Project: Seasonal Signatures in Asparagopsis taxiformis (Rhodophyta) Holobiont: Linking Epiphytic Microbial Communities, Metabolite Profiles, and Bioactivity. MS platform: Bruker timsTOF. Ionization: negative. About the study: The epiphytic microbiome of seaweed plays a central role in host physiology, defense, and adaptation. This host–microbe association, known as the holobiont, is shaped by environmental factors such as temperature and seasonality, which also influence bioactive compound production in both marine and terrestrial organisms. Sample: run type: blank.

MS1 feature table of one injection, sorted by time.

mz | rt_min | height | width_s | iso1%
255.233 | 8.99 | 2.0e6 | 7 | 17
585.528 | 8.99 | 4.7e4 | 9 | 45
313.192 | 8.99 | 6.8e3 | 7 | -
337.236 | 8.99 | 6.7e3 | 7 | -
295.226 | 8.99 | 6.7e3 | 7 | -
323.221 | 8.99 | 6.2e3 | 7 | -
561.438 | 8.99 | 5.4e3 | 7 | -
729.625 | 8.99 | 5.0e3 | 9 | -
663.504 | 8.99 | 4.2e3 | 9 | 46
527.204 | 8.99 | 3.1e3 | 81 | 33
468.232 | 8.99 | 2.9e3 | 77 | -
355.322 | 8.99 | 2.7e3 | 9 | -
521.220 | 9.02 | 3.7e3 | 52 | -
387.247 | 9.02 | 2.5e3 | 68 | -
332.291 | 9.02 | 1.9e3 | 79 | -
425.186 | 9.02 | 1.8e3 | 33 | -
116.973 | 9.05 | 3.4e3 | 112 | -
313.079 | 9.08 | 7.4e3 | 9 | -
165.041 | 9.08 | 3.0e3 | 9 | -
411.170 | 9.08 | 2.3e3 | 37 | -
144.965 | 9.08 | 1.8e3 | 37 | -
347.299 | 9.08 | 1.8e3 | 63 | -
621.155 | 9.11 | 3.8e3 | 7 | -
466.226 | 9.11 | 2.2e3 | 70 | -
239.060 | 9.11 | 1.9e3 | 11 | -
150.887 | 9.14 | 2.6e3 | 50 | -
281.249 | 9.17 | 4.4e5 | 9 | 19
611.544 | 9.17 | 1.2e4 | 9 | 46
339.206 | 9.17 | 2.8e3 | 9 | -
525.211 | 9.24 | 5.2e3 | 62 | 35
448.239 | 9.27 | 2.5e3 | 65 | -
236.916 | 9.30 | 1.1e4 | 113 | -
269.249 | 9.33 | 3.3e5 | 17 | 19
599.544 | 9.33 | 1.2e4 | 15 | 44
152.884 | 9.33 | 3.1e3 | 37 | -
337.236 | 9.33 | 2.0e3 | 13 | -
447.237 | 9.36 | 9.1e3 | 53 | -
701.541 | 9.39 | 1.8e3 | 26 | -
443.242 | 9.46 | 1.3e5 | 54 | 31
467.287 | 9.46 | 5.1e4 | 47 | 32
456.273 | 9.46 | 3.1e3 | 11 | -
307.264 | 9.46 | 2.7e3 | 9 | -
720.294 | 9.46 | 2.5e3 | 15 | -
626.271 | 9.46 | 2.4e3 | 8 | -
328.286 | 9.46 | 1.9e3 | 13 | -
407.265 | 9.49 | 1.8e5 | 59 | 29
672.293 | 9.49 | 3.8e3 | 19 | 39
453.271 | 9.52 | 4.0e4 | 35 | 32
410.266 | 9.52 | 4.9e3 | 60 | -
658.278 | 9.52 | 4.7e3 | 22 | 25
239.061 | 9.52 | 2.3e3 | 9 | -
297.279 | 9.58 | 6.9e3 | 24 | 23
311.296 | 9.64 | 4.4e3 | 14 | -
237.916 | 9.70 | 1.8e3 | 114 | -
295.265 | 9.73 | 1.9e5 | 14 | 21
625.560 | 9.73 | 4.7e3 | 14 | 55
471.273 | 9.73 | 2.4e3 | 85 | -
832.324 | 9.76 | 2.6e3 | 52 | -
369.301 | 9.79 | 2.2e3 | 15 | -
405.037 | 9.82 | 2.5e3 | 16 | -
332.294 | 9.85 | 3.0e3 | 26 | -
563.249 | 9.85 | 2.9e3 | 67 | -
476.276 | 9.85 | 2.3e3 | 18 | -
378.297 | 9.85 | 1.7e3 | 51 | -
686.309 | 9.88 | 6.7e4 | 22 | 31
837.573 | 9.88 | 6.2e3 | 24 | 49
823.557 | 9.88 | 3.2e3 | 30 | 53
435.297 | 9.88 | 2.7e3 | 110 | -
813.528 | 9.91 | 4.6e3 | 26 | 45
391.022 | 9.91 | 2.5e3 | 22 | -
496.283 | 9.91 | 1.8e3 | 20 | -
283.265 | 9.95 | 5.4e5 | 9 | 19
613.560 | 9.95 | 1.8e4 | 9 | 42
757.657 | 9.98 | 2.9e3 | 8 | -
457.259 | 9.98 | 2.2e3 | 80 | -
720.295 | 10.01 | 5.7e3 | 17 | 31
710.264 | 10.01 | 2.8e3 | 11 | -
818.308 | 10.01 | 1.7e3 | 31 | -
328.286 | 10.04 | 4.4e3 | 13 | -
682.333 | 10.07 | 5.6e3 | 15 | 27
442.265 | 10.07 | 3.2e3 | 106 | -
421.281 | 10.07 | 2.1e3 | 132 | -
668.318 | 10.10 | 7.8e3 | 23 | 33
309.281 | 10.10 | 2.3e3 | 17 | -
607.458 | 10.13 | 5.6e3 | 25 | 43
112.986 | 10.17 | 3.9e4 | 63 | -
313.078 | 10.17 | 4.0e3 | 8 | -
621.476 | 10.20 | 4.3e3 | 40 | 39
326.271 | 10.23 | 1.1e4 | 11 | 25
441.263 | 10.23 | 1.0e4 | 102 | -
915.598 | 10.23 | 2.8e3 | 17 | 56
736.288 | 10.23 | 2.3e3 | 13 | -
216.833 | 10.23 | 2.2e3 | 140 | -
344.280 | 10.23 | 1.9e3 | 21 | -
451.293 | 10.26 | 1.8e4 | 105 | 29
626.271 | 10.26 | 3.8e3 | 15 | -
456.274 | 10.26 | 3.7e3 | 8 | -
555.267 | 10.26 | 3.0e3 | 103 | 47
654.302 | 10.29 | 5.6e4 | 8 | 31
162.983 | 10.29 | 2.1e4 | 9 | -
534.302 | 10.29 | 5.8e3 | 8 | -
351.203 | 10.29 | 3.6e3 | 129 | -
727.537 | 10.29 | 3.2e3 | 19 | 50
341.004 | 10.29 | 2.7e3 | 9 | -
787.557 | 10.32 | 2.6e4 | 17 | 43
763.513 | 10.32 | 1.7e4 | 17 | 47
773.541 | 10.32 | 1.3e4 | 19 | 48
405.286 | 10.32 | 1.1e4 | 88 | 29
465.307 | 10.32 | 4.7e3 | 82 | 33
864.521 | 10.35 | 3.3e3 | 34 | 53
365.265 | 10.39 | 7.1e3 | 103 | -
591.337 | 10.39 | 3.5e3 | 87 | -
517.280 | 10.39 | 3.2e3 | 84 | -
514.361 | 10.39 | 2.3e3 | 111 | -
850.505 | 10.39 | 2.2e3 | 53 | -
653.459 | 10.42 | 2.4e4 | 78 | 51
656.459 | 10.42 | 6.0e3 | 66 | 37
746.345 | 10.42 | 5.3e3 | 32 | 43
835.557 | 10.42 | 3.8e3 | 15 | 48
647.306 | 10.42 | 3.6e3 | 93 | -
732.330 | 10.42 | 3.6e3 | 32 | 39
481.302 | 10.42 | 3.0e3 | 117 | -
367.262 | 10.42 | 2.9e3 | 105 | -
821.544 | 10.42 | 2.7e3 | 51 | 69
811.512 | 10.42 | 2.4e3 | 13 | -
804.500 | 10.42 | 2.3e3 | 47 | 68
297.244 | 10.42 | 1.9e3 | 154 | -
720.493 | 10.42 | 1.8e3 | 23 | -
839.540 | 10.42 | 1.8e3 | 11 | -
165.041 | 10.45 | 1.2e4 | 9 | -
313.079 | 10.45 | 6.9e3 | 8 | -
239.060 | 10.45 | 6.4e3 | 8 | -
585.360 | 10.45 | 4.2e3 | 89 | 41
706.584 | 10.45 | 3.7e3 | 73 | 61
721.500 | 10.45 | 3.5e3 | 66 | 44
840.477 | 10.45 | 3.5e3 | 63 | 58
719.144 | 10.45 | 2.4e3 | 13 | 72
677.550 | 10.48 | 2.7e5 | 76 | -
312.291 | 10.48 | 2.6e5 | 21 | 21
509.362 | 10.48 | 2.2e5 | 86 | 37
694.270 | 10.48 | 1.3e5 | 15 | 29
484.305 | 10.48 | 3.1e4 | 8 | 30
658.290 | 10.48 | 7.0e3 | 23 | 30
419.152 | 10.48 | 4.7e3 | 136 | 35
638.287 | 10.48 | 4.5e3 | 17 | 24
718.597 | 10.48 | 3.6e3 | 36 | 64
359.015 | 10.48 | 3.3e3 | 11 | -
598.370 | 10.48 | 2.8e3 | 67 | 56
320.999 | 10.48 | 2.5e3 | 13 | -
366.268 | 10.48 | 2.1e3 | 93 | -
121.029 | 10.48 | 1.9e3 | 59 | -
347.299 | 10.48 | 1.9e3 | 21 | -
718.967 | 10.48 | 1.8e3 | 13 | -
429.213 | 10.48 | 1.8e3 | 24 | -
719.717 | 10.48 | 1.7e3 | 13 | -
585.528 | 10.48 | 1.7e3 | 38 | -
718.314 | 10.51 | 1.0e6 | 21 | 31
704.299 | 10.51 | 5.1e5 | 21 | 32
423.027 | 10.51 | 5.6e4 | 21 | 12
587.339 | 10.51 | 4.7e4 | 91 | 44
409.012 | 10.51 | 1.3e4 | 21 | -
655.458 | 10.51 | 1.3e4 | 75 | -
598.275 | 10.51 | 1.2e4 | 21 | 36
569.329 | 10.51 | 7.9e3 | 28 | 43
515.282 | 10.51 | 5.5e3 | 93 | -
578.268 | 10.51 | 5.5e3 | 19 | 29
537.395 | 10.51 | 4.0e3 | 86 | 47
719.550 | 10.51 | 3.9e3 | 55 | 55
719.488 | 10.51 | 3.8e3 | 26 | -
705.474 | 10.51 | 2.2e3 | 67 | -
199.170 | 10.51 | 2.2e3 | 77 | -
718.892 | 10.51 | 1.8e3 | 11 | -
719.015 | 10.51 | 1.8e3 | 13 | -
340.323 | 10.51 | 1.7e3 | 26 | -
329.288 | 10.54 | 1.7e5 | 41 | 25
680.620 | 10.54 | 4.5e3 | 63 | -
723.497 | 10.54 | 2.8e3 | 69 | 55
740.641 | 10.54 | 2.6e3 | 61 | -
731.436 | 10.54 | 2.5e3 | 70 | 55
661.579 | 10.54 | 2.0e3 | 50 | -
466.034 | 10.54 | 1.9e3 | 8 | -
389.309 | 10.57 | 3.2e5 | 90 | 28
597.368 | 10.57 | 6.8e3 | 64 | -
553.362 | 10.57 | 6.4e3 | 66 | -
418.343 | 10.57 | 4.5e3 | 69 | -
468.234 | 10.57 | 2.2e3 | 74 | -
487.365 | 10.57 | 1.9e3 | 80 | -
345.283 | 10.57 | 1.7e3 | 82 | -
375.294 | 10.60 | 1.0e5 | 91 | 29
692.265 | 10.60 | 2.2e3 | 11 | -
662.328 | 10.64 | 1.2e4 | 9 | 25
648.311 | 10.64 | 9.3e3 | 13 | 37
668.319 | 10.64 | 8.7e3 | 13 | 31
682.333 | 10.64 | 4.8e3 | 13 | 37
421.149 | 10.64 | 2.4e3 | 141 | -
533.406 | 10.67 | 2.6e5 | 63 | 41
1175.776 | 10.67 | 2.0e4 | 21 | 79
328.286 | 10.67 | 4.4e3 | 24 | -
550.386 | 10.67 | 3.2e3 | 68 | -
1211.753 | 10.67 | 3.1e3 | 24 | 74
523.339 | 10.67 | 1.9e3 | 105 | -
419.302 | 10.67 | 1.7e3 | 54 | -
171.103 | 10.67 | 1.7e3 | 58 | -
501.417 | 10.70 | 4.5e3 | 62 | -
1119.713 | 10.70 | 3.3e3 | 9 | 71
145.033 | 10.70 | 1.8e3 | 60 | -
701.594 | 10.73 | 5.2e5 | 58 | 54
519.391 | 10.73 | 3.2e5 | 102 | 38
547.422 | 10.73 | 9.5e3 | 94 | 43
409.311 | 10.73 | 6.5e3 | 8 | -
734.310 | 10.73 | 5.2e3 | 33 | -
366.166 | 10.73 | 5.1e3 | 80 | -
561.439 | 10.73 | 4.8e3 | 64 | 42
832.678 | 10.73 | 4.7e3 | 55 | -
613.329 | 10.73 | 3.6e3 | 64 | -
735.527 | 10.73 | 2.4e3 | 67 | 66
731.628 | 10.73 | 2.1e3 | 57 | -
625.399 | 10.73 | 1.9e3 | 50 | -
473.385 | 10.76 | 3.8e5 | 69 | 36
533.352 | 10.76 | 7.3e4 | 64 | -
434.309 | 10.76 | 3.3e4 | 9 | 26
551.363 | 10.76 | 2.8e4 | 66 | 47
729.625 | 10.76 | 7.4e3 | 60 | -
479.305 | 10.76 | 5.4e3 | 57 | 37
732.295 | 10.76 | 5.2e3 | 11 | -
221.067 | 10.76 | 4.8e3 | 72 | -
363.185 | 10.76 | 3.2e3 | 97 | -
762.576 | 10.76 | 2.4e3 | 65 | -
617.482 | 10.79 | 1.0e5 | 76 | 51
449.295 | 10.79 | 9.0e4 | 94 | 37
654.302 | 10.79 | 5.9e4 | 20 | 29
663.488 | 10.79 | 6.7e3 | 100 | -
182.989 | 10.79 | 5.9e3 | 200 | -
539.327 | 10.79 | 4.9e3 | 70 | 46
554.363 | 10.79 | 2.6e3 | 57 | -
511.260 | 10.79 | 2.5e3 | 99 | -
433.263 | 10.79 | 2.4e3 | 82 | -
537.351 | 10.79 | 1.8e3 | 53 | -
785.670 | 10.82 | 2.8e4 | 62 | 63
162.982 | 10.82 | 1.9e4 | 7 | -
691.581 | 10.82 | 7.9e3 | 74 | -
549.384 | 10.82 | 7.0e3 | 70 | -
534.304 | 10.82 | 5.5e3 | 11 | -
525.311 | 10.82 | 3.6e3 | 92 | -
605.446 | 10.82 | 2.7e3 | 62 | 54
237.099 | 10.82 | 2.5e3 | 79 | -
383.175 | 10.82 | 2.2e3 | 97 | -
417.341 | 10.85 | 1.4e4 | 73 | -
357.320 | 10.85 | 5.3e3 | 59 | 30
611.384 | 10.85 | 3.9e3 | 66 | -
397.333 | 10.85 | 1.9e3 | 7 | -
302.988 | 10.85 | 1.8e3 | 7 | -
529.463 | 10.89 | 9.0e4 | 33 | 40
305.198 | 10.89 | 6.7e4 | 78 | -
239.078 | 10.89 | 4.3e4 | 88 | -
619.483 | 10.89 | 2.2e4 | 76 | 33
365.164 | 10.89 | 1.7e4 | 78 | -
535.352 | 10.89 | 1.4e4 | 62 | 32
715.609 | 10.89 | 1.2e4 | 63 | -
403.325 | 10.89 | 5.3e3 | 97 | 32
730.627 | 10.89 | 4.5e3 | 59 | -
601.355 | 10.89 | 1.8e3 | 85 | -
774.543 | 10.89 | 1.8e3 | 22 | -
642.576 | 10.91 | 6.0e4 | 62 | 37
299.045 | 10.91 | 4.3e3 | 77 | -
510.263 | 10.91 | 3.6e3 | 111 | -
773.633 | 10.91 | 2.4e3 | 65 | -
531.373 | 10.91 | 2.4e3 | 62 | -
692.271 | 10.91 | 1.9e3 | 15 | -
282.281 | 10.95 | 3.8e4 | 11 | 21
611.330 | 10.95 | 1.3e4 | 64 | 48
161.101 | 10.95 | 1.1e4 | 45 | -
672.274 | 10.95 | 9.3e3 | 11 | 32
536.408 | 10.95 | 9.1e3 | 64 | -
787.672 | 10.95 | 8.1e3 | 65 | 39
141.017 | 10.95 | 7.7e3 | 46 | -
485.271 | 10.95 | 7.5e3 | 84 | 37
664.490 | 10.95 | 3.5e3 | 95 | -
332.289 | 10.95 | 2.8e3 | 61 | -
157.124 | 10.95 | 2.7e3 | 83 | -
671.296 | 10.95 | 2.6e3 | 53 | -
708.250 | 10.95 | 2.1e3 | 18 | -
657.335 | 10.95 | 2.1e3 | 64 | -
543.441 | 10.95 | 1.8e3 | 12 | -
703.300 | 10.95 | 1.8e3 | 22 | -
686.309 | 10.98 | 1.9e5 | 10 | 31
700.324 | 10.98 | 1.4e5 | 10 | 31
484.306 | 10.98 | 3.4e4 | 9 | 25
593.374 | 10.98 | 3.3e4 | 59 | 46
534.354 | 10.98 | 3.2e4 | 64 | -
676.279 | 10.98 | 3.2e4 | 12 | -
306.200 | 10.98 | 1.6e4 | 75 | -
516.288 | 10.98 | 1.3e4 | 12 | 31
678.278 | 10.98 | 1.1e4 | 10 | 35
640.303 | 10.98 | 9.1e3 | 10 | -
705.588 | 10.98 | 8.2e3 | 67 | -
716.606 | 10.98 | 7.2e3 | 90 | 51
307.196 | 10.98 | 6.2e3 | 73 | -
821.646 | 10.98 | 6.1e3 | 68 | 80
476.276 | 10.98 | 5.9e3 | 12 | 34
678.451 | 10.98 | 5.8e3 | 57 | -
496.282 | 10.98 | 5.5e3 | 10 | -
556.301 | 10.98 | 3.5e3 | 10 | -
359.014 | 10.98 | 3.5e3 | 22 | -
723.455 | 10.98 | 3.4e3 | 95 | 68
405.037 | 10.98 | 3.2e3 | 12 | -
443.142 | 10.98 | 2.8e3 | 76 | -
365.219 | 10.98 | 2.8e3 | 60 | -
569.283 | 10.98 | 2.7e3 | 58 | 55
846.638 | 10.98 | 2.6e3 | 55 | 57
833.677 | 10.98 | 2.5e3 | 63 | -
536.295 | 10.98 | 2.2e3 | 9 | -
381.374 | 10.98 | 2.1e3 | 33 | -
779.574 | 10.98 | 2.1e3 | 51 | 58
391.021 | 10.98 | 2.1e3 | 9 | -
502.420 | 10.98 | 2.0e3 | 71 | -
239.094 | 10.98 | 2.0e3 | 70 | -
671.350 | 10.98 | 1.8e3 | 53 | -
687.578 | 11.01 | 5.0e5 | 78 | 53
679.549 | 11.01 | 1.3e5 | 76 | 43
240.079 | 11.01 | 7.2e3 | 78 | -
761.574 | 11.01 | 3.2e3 | 67 | -
114.949 | 11.01 | 2.8e3 | 30 | -
681.623 | 11.01 | 2.2e3 | 70 | -
738.472 | 11.01 | 2.1e3 | 57 | -
253.094 | 11.01 | 2.1e3 | 65 | -
763.575 | 11.01 | 1.8e3 | 53 | -
327.274 | 11.01 | 1.8e3 | 25 | -
645.514 | 11.01 | 1.7e3 | 67 | -
325.185 | 11.01 | 1.7e3 | 33 | -
456.271 | 11.01 | 1.7e3 | 10 | -
641.573 | 11.03 | 1.1e5 | 60 | -
813.573 | 11.03 | 1.5e4 | 14 | 42
101.934 | 11.03 | 3.7e3 | 61 | -
779.517 | 11.03 | 3.0e3 | 27 | 56
755.528 | 11.03 | 2.4e3 | 86 | 60
144.965 | 11.03 | 2.4e3 | 113 | -
692.579 | 11.03 | 2.3e3 | 75 | -
726.625 | 11.03 | 2.3e3 | 63 | -
131.945 | 11.03 | 2.2e3 | 50 | -
669.604 | 11.03 | 2.0e3 | 58 | -
871.488 | 11.03 | 1.8e3 | 12 | -
678.552 | 11.06 | 1.3e5 | 78 | -
126.905 | 11.06 | 1.1e5 | 170 | -
114.934 | 11.06 | 3.4e4 | 36 | -
579.358 | 11.06 | 2.8e4 | 87 | 45
130.944 | 11.06 | 1.8e4 | 53 | -
799.558 | 11.06 | 1.1e4 | 17 | 44
677.449 | 11.06 | 9.5e3 | 57 | -
509.262 | 11.06 | 8.6e3 | 70 | -
789.529 | 11.06 | 8.2e3 | 15 | 50
831.675 | 11.06 | 7.2e3 | 57 | -
100.926 | 11.06 | 5.7e3 | 22 | -
679.450 | 11.06 | 3.9e3 | 57 | -
845.636 | 11.06 | 3.3e3 | 55 | -
292.892 | 11.06 | 3.1e3 | 29 | -
759.618 | 11.06 | 3.0e3 | 56 | 67
674.288 | 11.06 | 2.4e3 | 12 | -
612.386 | 11.06 | 1.9e3 | 54 | -
753.550 | 11.06 | 1.8e3 | 20 | 70
665.489 | 11.06 | 1.8e3 | 82 | -
690.581 | 11.08 | 3.1e4 | 78 | -
759.509 | 11.08 | 5.2e3 | 33 | 71
115.921 | 11.08 | 5.1e3 | 56 | -
154.948 | 11.08 | 4.1e3 | 51 | -
737.470 | 11.08 | 3.6e3 | 59 | -
367.162 | 11.08 | 3.0e3 | 68 | -
549.452 | 11.08 | 2.6e3 | 14 | -
582.359 | 11.08 | 2.2e3 | 80 | -
425.185 | 11.08 | 2.1e3 | 67 | -
288.779 | 11.08 | 2.0e3 | 32 | -
196.843 | 11.08 | 1.9e3 | 56 | -
116.929 | 11.10 | 6.8e5 | 36 | -
117.929 | 11.10 | 7.7e4 | 36 | -
682.550 | 11.10 | 5.3e3 | 67 | -
528.451 | 11.10 | 3.8e3 | 67 | -
839.544 | 11.10 | 3.4e3 | 17 | 60
380.715 | 11.10 | 2.1e3 | 42 | -
765.557 | 11.10 | 1.8e3 | 50 | -
100.934 | 11.13 | 3.0e4 | 63 | -
241.075 | 11.13 | 6.6e3 | 77 | -
311.296 | 11.13 | 5.7e3 | 10 | -
172.958 | 11.13 | 4.6e3 | 57 | -
863.588 | 11.13 | 3.6e3 | 13 | 64
127.001 | 11.15 | 3.7e3 | 63 | -
849.573 | 11.15 | 3.1e3 | 16 | 45
311.118 | 11.15 | 2.6e3 | 76 | -
721.548 | 11.15 | 2.3e3 | 66 | -
824.647 | 11.15 | 2.0e3 | 64 | -
171.139 | 11.15 | 1.7e3 | 52 | -
409.405 | 11.17 | 3.5e3 | 27 | -
539.391 | 11.17 | 1.7e3 | 65 | -
591.431 | 11.17 | 1.7e3 | 56 | -
527.447 | 11.19 | 1.0e4 | 66 | -
337.312 | 11.19 | 2.2e3 | 7 | -
479.374 | 11.19 | 1.8e3 | 12 | -
605.479 | 11.22 | 4.3e3 | 19 | 38
232.925 | 11.22 | 3.3e3 | 40 | -
325.010 | 11.22 | 3.2e3 | 12 | -
572.432 | 11.22 | 2.8e3 | 14 | -
